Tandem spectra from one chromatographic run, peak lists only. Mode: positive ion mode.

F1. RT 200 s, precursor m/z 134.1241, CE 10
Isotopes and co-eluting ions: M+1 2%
strong (>30%): 56.0131 82.0653 82.9043 112.1113 120.1565

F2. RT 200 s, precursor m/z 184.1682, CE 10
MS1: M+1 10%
strong (>30%): 71.0289 71.9490 72.9367 78.0356 110.1348 112.1113 140.0400 141.9265 184.1675
medium (5-30%): 127.1462 177.7995

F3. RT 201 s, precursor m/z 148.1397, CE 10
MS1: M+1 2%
strong (>30%): 57.0679 112.1093 112.1133 127.1094 148.1428
medium (5-30%): 70.0632 92.9023 126.0893 141.1357

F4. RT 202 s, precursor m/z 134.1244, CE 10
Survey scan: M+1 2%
strong (>30%): 50.4115 51.4731 64.8394 67.9487 71.4743 106.9752

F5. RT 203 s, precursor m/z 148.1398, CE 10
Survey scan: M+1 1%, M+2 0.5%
strong (>30%): 72.0806 84.0775 94.8611 112.1183 119.0459 129.0280

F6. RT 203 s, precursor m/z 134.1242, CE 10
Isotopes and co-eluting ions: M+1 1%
strong (>30%): 70.4984 71.4829 92.3152 111.7534 123.2751 126.6206

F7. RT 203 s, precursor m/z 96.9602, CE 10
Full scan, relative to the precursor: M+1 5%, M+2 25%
strong (>30%): 57.9914 69.9013 80.0509 92.1116

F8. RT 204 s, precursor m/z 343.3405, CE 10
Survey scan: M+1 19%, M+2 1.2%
strong (>30%): 123.0400 261.1423 343.3436
medium (5-30%): 143.1502 178.1522 187.1834 193.9445 239.9874 283.9728 316.1845 326.3099

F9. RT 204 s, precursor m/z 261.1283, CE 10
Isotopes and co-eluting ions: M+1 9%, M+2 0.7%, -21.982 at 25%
strong (>30%): 261.1254 261.1303
medium (5-30%): 93.0001 144.0741 193.9475 196.0351 243.0155 256.1452

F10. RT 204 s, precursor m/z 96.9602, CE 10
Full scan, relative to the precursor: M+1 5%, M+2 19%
strong (>30%): 51.1701 56.6268 63.8117 67.5272 81.6267

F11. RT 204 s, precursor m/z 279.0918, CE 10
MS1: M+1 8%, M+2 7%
strong (>30%): 116.9223 173.0475 173.0515 174.0564 200.9859 201.0418 279.0880
medium (5-30%): 59.0900 128.1062 140.1202 208.1684

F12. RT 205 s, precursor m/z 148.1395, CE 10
strong (>30%): 58.3698 68.5319 72.9090 73.9950 76.5260 90.1790 102.6852 106.9292 124.3959

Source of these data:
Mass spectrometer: Waters SYNAPT G2-S
